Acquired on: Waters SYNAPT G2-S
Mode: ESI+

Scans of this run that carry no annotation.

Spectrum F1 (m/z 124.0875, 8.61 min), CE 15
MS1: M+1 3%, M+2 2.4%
124.086:100

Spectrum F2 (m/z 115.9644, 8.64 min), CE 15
100.699:100 102.234:40 102.644:31 102.838:44 105.068:38 106.733:27 107.773:48 111.751:42 111.982:50 112.397:62

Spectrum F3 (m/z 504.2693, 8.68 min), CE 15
103.954:51 106.952:37 213.932:54 271.049:100 335.134:54 391.207:67 428.905:48 463.422:86 466.270:40 496.453:70

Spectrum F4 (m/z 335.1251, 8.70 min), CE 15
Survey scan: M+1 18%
104.016:53 161.866:47 192.816:47 203.108:100 204.801:50 232.274:60 240.136:59 307.914:50 320.654:56 322.297:49

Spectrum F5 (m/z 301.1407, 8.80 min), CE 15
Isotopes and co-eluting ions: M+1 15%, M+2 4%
123.082:53 128.049:100 132.831:58 135.087:73 176.860:82 202.158:92 212.999:47 241.136:66 301.139:63

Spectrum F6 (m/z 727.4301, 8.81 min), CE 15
269.758:15 335.123:15 481.381:32 596.679:19 610.348:40 661.388:25 674.548:15 682.619:14 684.927:15 727.430:100

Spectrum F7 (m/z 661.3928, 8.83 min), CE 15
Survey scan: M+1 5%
173.173:22 254.741:23 306.323:25 355.398:26 375.798:26 484.370:24 534.449:26 588.911:28 657.358:24 661.392:100

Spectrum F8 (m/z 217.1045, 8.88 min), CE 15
102.905:59 118.079:100 119.058:74 135.105:59 139.033:85 148.106:44 156.854:56 159.092:62 164.082:74 180.154:65

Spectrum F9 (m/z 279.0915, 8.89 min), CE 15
107.069:42 108.989:33 112.988:32 134.101:25 142.878:30 148.110:30 154.060:25 201.039:25 201.047:100 219.122:25

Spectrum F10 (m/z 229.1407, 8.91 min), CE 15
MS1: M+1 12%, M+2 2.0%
125.016:41 155.941:88 156.080:29 161.119:27 178.831:41 187.207:29 199.205:31 204.021:27 220.957:26 229.142:100

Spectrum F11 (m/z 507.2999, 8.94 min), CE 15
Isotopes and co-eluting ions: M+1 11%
100.956:44 151.024:42 185.046:54 230.920:40 237.788:39 304.683:54 348.806:40 349.019:40 393.780:100 504.134:75

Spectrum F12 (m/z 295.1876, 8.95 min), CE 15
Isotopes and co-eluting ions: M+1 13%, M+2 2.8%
132.068:49 133.017:64 141.971:51 152.064:31 165.976:49 197.092:100 211.054:40

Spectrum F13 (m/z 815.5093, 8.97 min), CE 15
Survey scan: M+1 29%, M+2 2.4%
123.095:5 209.173:5 212.962:6 271.743:5 310.247:7 397.296:6 479.716:5 498.479:5 594.189:6 815.508:100

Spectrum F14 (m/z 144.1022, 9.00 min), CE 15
132.069:100 144.101:60

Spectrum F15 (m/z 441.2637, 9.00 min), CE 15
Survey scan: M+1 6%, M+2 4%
129.030:59 169.079:46 188.935:28 256.980:43 283.261:100 315.131:43 375.066:87 393.134:65 401.302:81 423.330:63

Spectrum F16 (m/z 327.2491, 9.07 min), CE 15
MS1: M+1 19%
115.964:100 121.066:45 134.047:68 155.086:38 173.093:47 203.153:40 225.101:55 248.125:40 288.189:65 310.195:68

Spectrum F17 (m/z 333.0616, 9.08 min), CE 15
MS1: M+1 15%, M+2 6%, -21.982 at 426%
216.137:100 221.115:66 258.143:66 333.057:74

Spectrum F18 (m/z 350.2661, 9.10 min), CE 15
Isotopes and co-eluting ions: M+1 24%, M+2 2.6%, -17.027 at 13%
121.942:69 129.825:83 129.914:81 155.803:65 170.087:73 175.920:81 212.139:65 234.135:90 304.257:67 329.216:100

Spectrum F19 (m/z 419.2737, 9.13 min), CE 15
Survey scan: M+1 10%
203.023:76 210.757:87 253.067:61 268.214:76 300.885:52 307.991:63 377.266:65 400.307:65 419.273:66 419.279:100

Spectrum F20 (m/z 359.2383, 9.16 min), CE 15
135.027:51 155.176:54 184.099:38 226.753:33 245.258:48 256.788:41 258.237:52 306.372:48 344.750:56 359.238:100

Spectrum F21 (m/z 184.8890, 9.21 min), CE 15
109.077:66 131.060:41 137.037:38 141.068:83 143.063:59 145.076:100

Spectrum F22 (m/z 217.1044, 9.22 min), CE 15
120.089:70 137.065:86 143.074:93 147.118:68 148.084:68 149.093:75 177.089:54 200.149:86 202.159:54 217.107:100

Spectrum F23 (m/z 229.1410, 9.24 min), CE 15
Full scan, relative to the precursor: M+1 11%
118.093:62 141.026:100 154.153:44 166.079:60 173.147:85 177.786:58 179.019:44 205.766:52 214.231:56 229.141:85

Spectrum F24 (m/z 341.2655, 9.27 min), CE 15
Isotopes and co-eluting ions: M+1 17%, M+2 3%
218.055:37 240.230:81 240.238:33 241.241:37 262.009:50 279.087:29 300.161:24 310.318:56 339.031:36 341.263:100

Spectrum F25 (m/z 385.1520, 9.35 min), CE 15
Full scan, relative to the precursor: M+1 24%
164.850:34 184.892:26 192.826:33 230.925:44 261.925:100 262.137:31 299.175:26 302.217:52 340.322:33 346.085:31

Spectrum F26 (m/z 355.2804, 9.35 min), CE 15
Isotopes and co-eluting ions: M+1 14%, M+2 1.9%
141.018:13 151.013:11 197.091:8 355.282:100

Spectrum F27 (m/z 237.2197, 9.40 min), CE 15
124.052:80 153.934:49 172.083:100 173.099:43 196.028:72

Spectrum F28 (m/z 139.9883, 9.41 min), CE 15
122.070:100

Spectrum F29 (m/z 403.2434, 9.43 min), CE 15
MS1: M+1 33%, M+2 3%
115.132:31 181.068:31 263.893:37 284.270:31 301.344:32 330.156:29 373.911:38 384.387:52 392.431:40 403.246:100

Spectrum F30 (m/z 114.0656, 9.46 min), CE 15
114.382:100

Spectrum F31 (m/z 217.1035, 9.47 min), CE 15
121.063:100 121.075:60 127.059:57 159.118:69 176.093:89 191.139:72 205.119:46 208.916:60

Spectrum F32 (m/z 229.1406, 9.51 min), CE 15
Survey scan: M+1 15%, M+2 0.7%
115.894:17 119.144:19 124.976:14 133.902:19 135.042:12 142.090:12 149.860:12 205.133:12 207.957:11 229.142:100

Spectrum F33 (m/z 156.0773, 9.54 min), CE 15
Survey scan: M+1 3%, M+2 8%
145.740:100

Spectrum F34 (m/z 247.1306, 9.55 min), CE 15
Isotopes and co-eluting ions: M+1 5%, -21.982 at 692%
132.091:68 165.110:62 189.110:100 192.024:47 203.111:56 219.060:55 221.018:53

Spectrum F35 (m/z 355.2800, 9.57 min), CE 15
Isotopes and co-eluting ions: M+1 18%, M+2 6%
109.098:10 176.875:8 180.982:12 227.970:9 235.287:8 279.217:7 282.750:8 320.093:11 333.313:8 355.281:100

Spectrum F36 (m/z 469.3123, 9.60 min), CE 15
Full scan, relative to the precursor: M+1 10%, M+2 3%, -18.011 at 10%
165.023:95 169.020:68 216.841:51 221.902:58 331.249:88 358.770:46 397.657:90 405.312:59 431.204:41 469.314:100

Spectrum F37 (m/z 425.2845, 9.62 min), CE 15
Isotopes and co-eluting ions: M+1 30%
215.186:38 282.186:39 296.778:44 301.843:48 311.079:39 346.679:46 347.049:49 416.779:41 425.279:100 425.291:71

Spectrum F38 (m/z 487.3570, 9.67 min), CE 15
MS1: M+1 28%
134.015:72 140.067:52 200.853:65 218.914:43 286.097:48 290.003:50 377.916:78 384.825:100 384.939:46 487.356:91

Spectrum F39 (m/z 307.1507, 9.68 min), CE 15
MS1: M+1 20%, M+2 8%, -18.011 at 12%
108.045:69 127.050:17 154.060:24 156.011:28 156.075:100 173.059:22 218.023:19 230.078:13 231.178:12 245.099:14

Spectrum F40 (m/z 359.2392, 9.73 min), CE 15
109.101:14 157.942:22 168.996:13 185.918:26 229.090:35 241.070:15 301.178:17 301.953:27 314.141:16 359.239:100

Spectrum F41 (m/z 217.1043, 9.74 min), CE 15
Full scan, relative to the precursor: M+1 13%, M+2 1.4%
135.105:72 136.018:80 149.061:100 176.117:92 196.034:80 209.253:56

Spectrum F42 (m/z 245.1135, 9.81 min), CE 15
121.063:76 144.058:86 146.093:79 167.039:55 169.102:79 173.056:66 175.002:69 175.072:79 188.140:100 209.062:76

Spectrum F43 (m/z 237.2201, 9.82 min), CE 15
123.045:100 137.060:60 178.131:58 194.027:89 237.221:53

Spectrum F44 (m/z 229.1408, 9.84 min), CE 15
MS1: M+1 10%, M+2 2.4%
129.020:31 133.088:59 135.120:31 138.162:30 166.987:43 176.187:32 178.999:27 183.103:30 196.247:37 229.141:100

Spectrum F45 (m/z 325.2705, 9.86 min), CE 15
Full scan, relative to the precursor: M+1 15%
176.855:65 181.047:50 216.130:50 225.039:76 241.055:46 264.232:59 268.804:63 293.888:78 302.194:50 325.270:100

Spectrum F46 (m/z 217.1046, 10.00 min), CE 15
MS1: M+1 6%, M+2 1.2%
112.018:75 116.062:100 121.065:36 151.077:50 158.096:57 161.092:48 171.076:34 173.092:39 202.102:36 205.118:36

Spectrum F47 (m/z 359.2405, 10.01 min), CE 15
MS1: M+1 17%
133.104:16 184.053:20 247.304:40 291.683:32 304.943:33 305.127:28 316.033:20 318.214:42 328.961:22 359.242:100

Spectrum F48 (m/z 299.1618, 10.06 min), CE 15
156.072:100 161.083:56 173.123:89 179.038:27 190.092:76 237.746:47 245.307:73 275.152:42 285.155:27

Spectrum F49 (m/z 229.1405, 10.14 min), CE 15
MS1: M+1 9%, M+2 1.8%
111.010:16 154.163:31 173.065:14 183.902:14 190.107:14 197.239:42 211.206:16 213.897:17 217.049:20 229.139:100

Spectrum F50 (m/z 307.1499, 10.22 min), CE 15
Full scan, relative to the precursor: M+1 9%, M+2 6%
108.046:24 109.945:23 127.050:19 134.955:16 156.075:100 173.056:32 236.921:17 245.100:25 262.958:22 300.265:18

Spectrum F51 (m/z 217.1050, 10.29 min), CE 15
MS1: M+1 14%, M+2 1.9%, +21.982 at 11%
107.064:35 115.053:37 120.081:79 121.065:47 133.065:72 135.094:100 148.088:49 175.100:44 203.260:67 217.106:70

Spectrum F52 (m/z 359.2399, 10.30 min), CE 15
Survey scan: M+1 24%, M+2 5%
119.085:32 137.095:78 171.012:56 185.134:54 197.917:52 262.134:82 302.135:32 311.081:52 349.192:32 359.242:100

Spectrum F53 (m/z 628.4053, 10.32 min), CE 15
232.893:10 320.336:11 397.150:8 490.306:11 535.427:8 555.295:7 609.755:10 615.228:8 621.603:9 628.403:100

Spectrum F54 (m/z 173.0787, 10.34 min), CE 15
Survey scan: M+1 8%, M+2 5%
107.015:28 118.068:44 119.056:68 131.090:38 136.097:100 144.079:56 145.087:30 173.080:30

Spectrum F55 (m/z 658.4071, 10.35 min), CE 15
184.890:38 233.815:54 274.925:50 359.245:54 483.050:32 547.454:72 563.347:44 608.093:36 617.825:100 656.086:100

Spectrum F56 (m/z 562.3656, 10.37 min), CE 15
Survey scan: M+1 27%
111.974:16 232.913:13 240.295:12 311.083:13 320.664:12 364.025:13 395.827:15 461.305:15 516.839:12 562.368:100

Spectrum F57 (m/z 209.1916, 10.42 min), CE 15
105.057:60 112.078:40 123.043:74 124.050:51 137.061:49 193.051:100

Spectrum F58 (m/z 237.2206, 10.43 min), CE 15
106.068:52 107.056:100 111.080:32 120.082:40 137.058:58 140.119:48 181.076:39 222.096:38

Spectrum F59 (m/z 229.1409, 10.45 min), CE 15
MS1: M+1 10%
119.061:30 130.913:38 143.154:33 151.038:66 169.078:24 184.938:34 214.110:30 216.253:28 217.085:26 229.140:100

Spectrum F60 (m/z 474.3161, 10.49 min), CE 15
110.042:100 168.940:60 201.006:60 211.026:85 304.987:38 316.963:48 336.366:40 347.233:58 366.167:80 431.177:90
